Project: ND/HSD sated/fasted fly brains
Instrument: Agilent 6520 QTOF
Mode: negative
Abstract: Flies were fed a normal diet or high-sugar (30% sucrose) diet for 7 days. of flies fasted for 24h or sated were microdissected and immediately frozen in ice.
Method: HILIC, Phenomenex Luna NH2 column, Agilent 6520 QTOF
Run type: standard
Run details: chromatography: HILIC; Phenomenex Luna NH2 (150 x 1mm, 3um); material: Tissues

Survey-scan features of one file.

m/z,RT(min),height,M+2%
287.910,18.06,1.3e3,-
270.884,18.09,6.5e2,-
354.855,18.11,6.8e2,-
691.978,18.17,1.4e3,-
956.976,18.17,1.3e3,-
1030.012,18.17,1.2e3,-
196.906,18.17,1.2e3,-
311.906,18.17,9.9e2,-
365.890,18.19,6.9e2,-
194.939,18.22,9.7e2,-
255.231,18.22,9.6e2,-
311.902,18.24,1.1e3,-
476.841,18.27,1.8e3,-
214.917,18.27,1.7e3,-
257.925,18.27,1.1e3,-
121.028,18.27,7.1e2,-
137.937,18.27,6.5e2,-
198.955,18.29,7.7e2,-
444.866,18.29,7.5e2,-
290.911,18.31,6.4e2,-
283.266,18.31,6.2e2,-
294.890,18.32,1.6e3,-
442.868,18.32,9.7e2,-
196.904,18.34,1.2e3,-
138.940,18.34,6.8e2,-
235.924,18.34,6.6e2,-
255.235,18.36,1.2e3,-
500.837,18.37,7.3e2,-
260.918,18.37,6.9e2,-
371.864,18.41,7.0e2,-
455.838,18.44,6.8e2,-
176.047,18.45,7.9e2,-
194.939,18.47,1.1e3,-
307.078,18.49,7.7e2,-
194.903,18.51,8.1e2,-
794.004,18.51,6.5e2,-
1031.971,18.51,6.1e2,-
380.900,18.52,6.2e2,-
194.938,18.56,1.2e3,-
458.826,18.57,9.2e2,-
171.138,18.57,7.4e2,-
208.066,18.57,7.2e2,-
150.935,18.59,1.0e3,-
532.037,18.59,8.0e2,-
96.970,18.61,1.3e3,-
358.882,18.62,6.3e2,-
592.003,18.64,1.3e3,-
255.232,18.64,1.1e3,-
358.073,18.64,1.0e3,-
454.061,18.64,6.9e2,-
496.016,18.64,6.7e2,-
260.920,18.66,8.7e2,-
552.818,18.67,1.8e3,-
490.801,18.67,1.0e3,-
259.921,18.67,9.4e2,-
372.872,18.67,7.1e2,-
662.095,18.67,6.9e2,-
312.905,18.69,1.5e3,-
457.832,18.69,1.4e3,-
413.824,18.69,1.3e3,-
612.785,18.69,1.2e3,-
657.792,18.69,6.4e2,-
458.832,18.70,1.1e3,-
519.848,18.70,1.0e3,-
502.993,18.70,8.5e2,-
159.113,18.70,8.4e2,-
499.842,18.70,8.2e2,-
283.029,18.70,6.2e2,-
313.053,18.72,1.9e3,72
594.776,18.72,1.5e3,-
577.820,18.72,1.2e3,-
638.783,18.72,1.2e3,-
366.985,18.72,1.0e3,-
257.925,18.72,1.0e3,-
354.857,18.72,8.9e2,-
196.906,18.72,8.2e2,-
520.842,18.72,7.6e2,-
372.866,18.72,7.2e2,-
630.792,18.72,6.7e2,-
637.781,18.72,6.5e2,-
274.881,18.74,1.8e3,-
656.792,18.74,1.3e3,-
517.851,18.74,1.1e3,-
455.835,18.74,1.0e3,-
682.789,18.74,6.7e2,-
596.812,18.74,6.7e2,-
156.946,18.75,1.6e3,-
500.841,18.75,1.2e3,35
553.818,18.75,8.7e2,-
984.004,18.75,8.1e2,-
657.784,18.75,7.9e2,-
560.804,18.75,7.5e2,-
141.018,18.75,7.2e2,-
314.903,18.75,6.5e2,-
440.872,18.77,1.7e3,-
430.835,18.77,1.5e3,-
655.788,18.77,7.5e2,-
554.815,18.77,6.7e2,-
233.053,18.77,6.4e2,-
98.953,18.77,6.1e2,-
533.814,18.79,1.3e3,-
318.888,18.79,9.4e2,-
59.015,18.79,6.7e2,-
380.905,18.79,6.6e2,-
116.964,18.80,1.4e3,-
257.927,18.80,1.2e3,-
365.986,18.80,1.1e3,-
150.936,18.80,9.5e2,-
353.857,18.80,8.2e2,-
439.877,18.80,7.7e2,-
176.930,18.82,6.4e2,-
241.004,18.85,1.3e3,-
198.955,18.85,1.2e3,-
255.236,18.85,1.0e3,-
173.078,18.85,8.3e2,-
728.156,18.87,1.2e3,-
663.093,18.87,6.3e2,-
111.018,18.89,8.3e2,-
135.029,18.89,8.0e2,-
956.980,18.90,1.4e3,-
187.101,18.90,8.0e2,-
496.924,18.92,9.0e2,-
255.243,18.92,8.1e2,-
194.948,18.94,1.2e3,-
594.066,18.94,8.1e2,-
272.889,18.94,6.4e2,-
207.076,18.95,1.8e3,-
573.084,18.95,1.8e3,-
159.017,18.95,1.3e3,-
418.949,18.95,1.1e3,-
150.943,18.95,7.7e2,-
171.141,18.95,7.6e2,-
444.928,18.95,6.1e2,-
198.961,18.97,1.5e3,-
436.960,18.97,1.3e3,-
318.983,18.97,1.2e3,-
426.923,18.97,1.0e3,-
156.958,18.97,9.5e2,-
278.047,18.99,1.8e3,-
470.940,19.00,8.3e2,-
74.032,19.00,7.8e2,-
462.947,19.02,1.6e3,-
116.013,19.02,1.4e3,-
522.910,19.04,6.3e2,-
595.019,19.05,8.2e2,-
389.995,19.07,1.7e3,-
391.984,19.07,1.2e3,-
157.124,19.07,1.2e3,-
395.010,19.07,9.8e2,-
252.959,19.09,1.4e3,-
409.017,19.09,1.3e3,-
380.979,19.09,1.3e3,-
540.933,19.09,1.1e3,-
112.938,19.09,9.8e2,-
198.955,19.09,9.1e2,-
309.096,19.09,7.6e2,-
364.044,19.09,6.2e2,-
354.961,19.10,9.3e2,-
163.026,19.10,8.0e2,-
596.971,19.10,7.6e2,-
138.934,19.10,7.0e2,-
585.075,19.12,1.7e3,-
538.970,19.12,1.6e3,-
410.968,19.12,1.4e3,-
346.998,19.12,1.2e3,-
683.034,19.12,8.3e2,-
214.967,19.12,8.1e2,-
412.931,19.12,7.7e2,-
495.061,19.14,1.6e3,-
466.935,19.14,1.5e3,-
625.031,19.14,1.1e3,-
348.944,19.14,7.6e2,-
189.003,19.14,6.1e2,-
598.959,19.14,6.0e2,-
498.995,19.15,1.8e3,-
505.035,19.15,1.2e3,-
338.997,19.15,1.1e3,-
472.992,19.15,9.6e2,-
213.963,19.15,8.9e2,-
680.108,19.15,8.4e2,-
447.990,19.15,7.6e2,-
743.054,19.15,6.6e2,-
479.006,19.17,1.5e3,-
564.052,19.17,1.3e3,-
329.025,19.17,1.3e3,-
223.002,19.17,9.7e2,-
528.990,19.17,7.1e2,-
492.005,19.17,7.0e2,-
337.903,19.17,6.6e2,-
734.115,19.17,6.5e2,-
143.106,19.17,6.1e2,-
182.996,19.19,1.2e3,-
111.010,19.19,1.0e3,-
590.983,19.19,8.3e2,-
513.980,19.19,7.5e2,-
220.983,19.19,6.6e2,-
553.001,19.19,6.3e2,-
522.017,19.19,6.2e2,-
469.001,19.20,1.5e3,-
514.955,19.20,1.3e3,-
